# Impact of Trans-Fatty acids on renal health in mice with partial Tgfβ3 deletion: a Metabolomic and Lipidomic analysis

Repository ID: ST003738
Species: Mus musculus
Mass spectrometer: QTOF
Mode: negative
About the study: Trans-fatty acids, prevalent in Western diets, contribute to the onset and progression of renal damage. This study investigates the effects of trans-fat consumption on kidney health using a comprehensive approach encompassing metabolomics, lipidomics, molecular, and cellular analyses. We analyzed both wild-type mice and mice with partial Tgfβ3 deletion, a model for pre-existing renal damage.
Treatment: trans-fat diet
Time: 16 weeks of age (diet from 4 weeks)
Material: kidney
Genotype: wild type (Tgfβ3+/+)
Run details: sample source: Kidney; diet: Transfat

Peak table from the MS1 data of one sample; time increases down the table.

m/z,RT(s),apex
400.974,726,1.2e3
672.027,727,1.1e3
188.934,728,1.1e3
523.776,729,1.1e3
218.884,730,1.7e3
867.518,730,1.5e3
377.949,730,1.4e3
597.011,730,1.1e3
188.948,730,1.0e3
242.944,730,9.9e2
301.932,731,2.0e3
451.969,731,1.7e3
743.486,731,1.1e3
879.088,731,1.0e3
807.504,733,3.1e3
210.949,733,1.2e3
534.490,733,1.2e3
175.910,734,1.0e3
596.011,735,2.0e3
363.927,735,1.2e3
258.916,736,1.5e3
808.507,737,1.6e3
680.416,737,1.4e3
340.856,737,1.0e3
843.516,738,1.9e3
771.564,738,1.3e3
326.903,739,1.4e3
798.527,740,1.1e3
465.920,741,2.1e3
162.951,741,1.2e3
266.969,743,1.3e3
666.006,743,1.0e3
152.899,745,1.0e3
487.022,745,9.9e2
817.559,746,2.5e3
764.555,746,1.1e3
129.868,746,1.0e3
799.528,747,3.4e3
961.480,747,2.3e3
764.556,747,1.1e3
1029.467,747,1.0e3
960.475,748,2.3e3
897.494,748,1.8e3
906.539,748,1.5e3
946.501,748,1.2e3
822.534,748,1.2e3
891.496,748,1.2e3
336.989,748,1.1e3
890.490,748,1.1e3
842.493,748,1.0e3
915.476,749,3.2e3
737.536,749,2.9e3
1038.418,749,1.5e3
821.521,749,1.0e3
847.490,750,2.9e3
795.518,750,2.4e3
221.971,750,1.8e3
311.963,750,1.7e3
963.483,750,1.2e3
983.462,751,1.3e3
568.495,751,1.1e3
982.456,751,1.0e3
534.021,752,2.9e3
879.512,752,2.8e3
877.522,752,2.4e3
414.005,752,1.3e3
914.470,752,1.3e3
188.948,752,1.0e3
236.949,753,1.8e3
916.480,753,1.6e3
689.551,753,1.2e3
1009.417,753,1.2e3
219.968,754,3.3e3
308.858,754,9.9e2
796.521,756,1.4e3
398.034,756,1.2e3
535.022,756,1.0e3
772.521,757,2.8e3
386.983,758,2.0e3
456.008,758,1.4e3
371.005,758,1.4e3
292.987,759,1.3e3
835.527,760,1.3e3
327.961,762,1.1e3
342.844,763,9.9e2
775.533,766,2.5e3
467.917,766,1.5e3
957.443,767,1.3e3
925.504,768,1.4e3
177.956,768,1.1e3
712.492,770,2.8e3
281.964,770,1.5e3
190.888,770,1.2e3
350.863,770,1.2e3
188.934,771,1.0e3
353.864,771,9.8e2
841.524,772,2.7e3
751.531,775,2.3e3
255.943,781,1.6e3
363.927,782,1.0e3
523.990,784,1.8e3
281.967,784,1.6e3
256.935,785,2.1e3
874.141,785,1.6e3
494.877,785,1.3e3
431.004,785,1.2e3
207.921,785,1.0e3
340.985,786,2.1e3
880.085,787,1.2e3
832.547,789,1.5e3
654.299,789,1.4e3
443.830,789,1.3e3
152.898,789,9.8e2
444.019,790,1.7e3
875.144,790,1.4e3
957.968,790,1.3e3
461.002,790,1.2e3
694.482,790,1.0e3
598.008,791,1.3e3
793.509,792,1.2e3
650.348,792,1.2e3
305.863,792,1.0e3
768.498,793,1.0e3
854.496,794,1.2e3
342.844,794,1.0e3
898.559,795,1.9e3
869.537,795,1.4e3
751.493,796,1.9e3
236.969,796,1.2e3
1047.937,796,1.1e3
177.956,796,1.0e3
473.400,797,1.0e3
811.525,798,1.7e3
751.584,799,1.5e3
664.329,799,1.5e3
218.884,800,1.4e3
103.950,800,1.0e3
688.492,801,2.6e3
382.989,801,1.2e3
895.083,804,1.4e3
192.932,805,1.1e3
789.533,805,1.1e3
749.415,805,1.0e3
599.501,806,2.5e3
572.482,806,1.5e3
652.474,806,1.5e3
536.506,807,3.3e3
892.088,807,2.1e3
821.534,809,2.1e3
982.453,810,1.5e3
1028.460,810,1.2e3
336.878,810,1.0e3
893.087,812,1.6e3
822.537,812,1.2e3
951.520,813,3.4e3
761.576,813,2.0e3
1051.443,813,1.2e3
131.952,813,1.1e3
202.930,813,1.0e3
983.458,814,2.4e3
118.943,814,1.0e3
952.107,816,1.5e3
873.158,816,1.3e3
751.509,816,1.1e3
152.896,816,1.1e3
221.975,817,1.9e3
954.496,817,1.3e3
954.103,817,1.1e3
779.554,819,2.4e3
608.039,819,2.3e3
789.526,819,1.2e3
158.939,819,1.0e3
922.476,820,2.3e3
990.529,820,2.1e3
953.497,820,1.9e3
804.479,820,1.6e3
1013.520,820,1.3e3
162.839,820,1.1e3
845.538,822,2.7e3
907.430,822,2.7e3
758.498,822,2.5e3
990.030,823,1.7e3
976.426,823,1.4e3
924.478,823,1.2e3
953.106,823,1.2e3
773.533,824,3.3e3
760.549,825,3.1e3
894.083,825,1.9e3
898.483,825,1.1e3
325.006,825,1.1e3
745.049,825,1.0e3
867.540,826,3.1e3
1027.508,826,3.0e3
160.842,826,1.5e3
1064.476,826,1.4e3
129.867,826,1.2e3
759.502,826,1.1e3
175.910,826,9.7e2
986.532,827,1.8e3
831.094,827,1.6e3
840.531,827,1.3e3
906.110,828,1.8e3
966.121,828,1.2e3
609.039,828,1.0e3
755.078,829,3.2e3
681.060,829,3.0e3
810.551,829,1.7e3
860.437,829,1.6e3
927.423,829,1.1e3
1000.495,829,1.0e3
165.939,830,2.5e3
255.233,830,1.0e3
105.014,831,3.1e3
202.931,831,1.1e3
267.971,831,9.8e2
1020.412,831,9.7e2
952.425,832,2.7e3
951.418,832,1.9e3
1001.365,832,1.0e3
954.431,832,9.8e2
859.432,832,9.7e2
868.464,833,1.3e3
882.427,833,1.3e3
108.989,833,1.1e3
68.996,834,1.0e3
874.482,835,2.9e3
837.557,835,1.4e3
836.480,835,1.2e3
915.457,835,1.1e3
720.497,836,3.3e3
869.455,836,1.8e3
937.609,836,1.2e3
133.911,836,1.1e3
1000.522,837,1.5e3
90.998,838,2.5e3
166.866,838,1.4e3
1000.042,838,1.3e3
963.536,838,1.1e3
201.897,838,1.1e3
907.109,839,1.2e3
816.101,839,1.0e3
979.507,840,3.3e3
902.546,840,1.9e3
819.541,840,1.2e3
163.924,841,3.4e3
808.504,841,2.1e3
118.943,841,1.3e3
1041.482,841,1.2e3
932.513,841,1.1e3
938.534,842,2.1e3
815.104,842,1.2e3
1085.472,842,1.1e3
976.490,842,1.1e3
726.096,842,1.0e3
1004.510,843,2.1e3
872.551,843,1.9e3
736.549,843,1.8e3
951.497,843,1.5e3
1017.483,843,1.5e3
989.511,843,1.0e3
756.075,844,2.6e3
837.562,844,1.5e3
584.527,844,1.5e3
816.531,844,1.5e3
806.573,844,1.3e3
878.528,844,1.3e3
832.092,844,1.1e3
741.086,844,9.8e2
221.025,845,2.3e3
876.134,845,1.1e3
965.521,845,1.0e3
187.887,845,9.7e2
963.136,846,2.5e3
962.533,846,1.9e3
696.497,846,1.5e3
138.906,846,1.1e3
822.564,847,3.3e3
949.153,847,1.7e3
890.117,847,1.6e3
1040.478,847,1.6e3
921.613,847,1.1e3
954.104,847,1.1e3
900.574,848,1.1e3
201.896,848,9.8e2
740.083,849,1.5e3
100.953,849,1.3e3
953.107,849,1.0e3
1013.050,849,9.9e2
950.492,850,2.1e3
608.526,850,1.6e3
1007.534,850,9.8e2
176.980,851,1.2e3
905.111,852,3.3e3
888.119,852,2.5e3
823.565,852,1.8e3
838.501,852,1.7e3
307.969,852,1.4e3
734.498,852,1.4e3
207.975,852,1.3e3
1013.539,852,1.3e3
406.861,852,1.0e3
814.103,853,1.7e3
786.563,854,3.0e3
592.052,854,1.2e3
858.565,855,2.9e3
1002.441,855,1.4e3
198.966,855,1.2e3
839.504,855,1.1e3
950.150,856,1.6e3
281.966,856,1.1e3
429.048,856,1.0e3
933.446,857,3.2e3
935.455,857,2.4e3
948.153,857,1.9e3
966.112,857,1.8e3
953.438,858,2.0e3
859.565,858,1.6e3
916.445,858,1.5e3
831.502,858,1.4e3
239.904,858,1.3e3
968.106,859,1.1e3
939.536,859,1.0e3
190.888,859,1.0e3
939.461,859,1.0e3
267.970,859,1.0e3
908.445,861,2.2e3
944.561,861,1.3e3
919.469,861,1.1e3
672.497,863,1.9e3
100.953,863,1.5e3
893.552,863,1.3e3
888.454,863,1.0e3
847.440,865,1.6e3
150.963,865,1.2e3
373.045,866,1.2e3
957.513,866,9.9e2
886.452,867,2.9e3
914.533,868,2.3e3
846.435,868,1.7e3
1023.436,868,1.4e3
993.482,868,1.3e3
1027.382,868,1.3e3
915.446,868,1.3e3
876.499,868,1.1e3
954.441,869,1.6e3
908.511,869,1.3e3
1056.384,869,1.1e3
926.494,870,3.0e3
887.455,870,1.3e3
941.523,870,1.2e3
750.529,870,1.1e3
925.494,871,2.9e3
992.479,871,2.1e3
951.463,871,1.4e3
303.233,871,1.2e3
915.537,871,1.1e3
895.471,872,2.8e3
894.479,872,2.1e3
898.499,872,1.6e3
1046.427,872,1.6e3
969.492,872,1.4e3
968.484,872,1.2e3
1095.369,872,1.2e3
907.440,872,1.2e3
977.517,872,1.2e3
977.435,873,2.5e3
956.512,873,2.4e3
914.453,873,2.0e3
156.996,873,9.8e2
941.475,874,1.7e3
928.493,874,1.6e3
297.047,874,1.6e3
923.494,874,1.2e3
1023.504,874,1.0e3
795.545,874,1.0e3
878.505,874,1.0e3
862.497,875,1.6e3
225.006,875,1.2e3
983.531,875,1.1e3
962.467,875,1.0e3
912.517,876,1.7e3
1037.476,876,1.1e3
991.038,878,1.6e3
269.131,878,1.5e3
126.936,879,1.2e3
397.227,879,1.2e3
970.497,879,9.9e2
1021.519,879,1.3e3
1016.499,880,1.8e3
892.442,881,3.2e3
1030.472,881,2.4e3
1005.521,881,1.7e3
1045.935,881,1.4e3
999.509,882,1.7e3
975.509,882,1.6e3
1022.514,882,1.1e3
984.468,883,3.3e3
1052.456,883,1.4e3
796.523,883,1.3e3
882.487,883,1.0e3
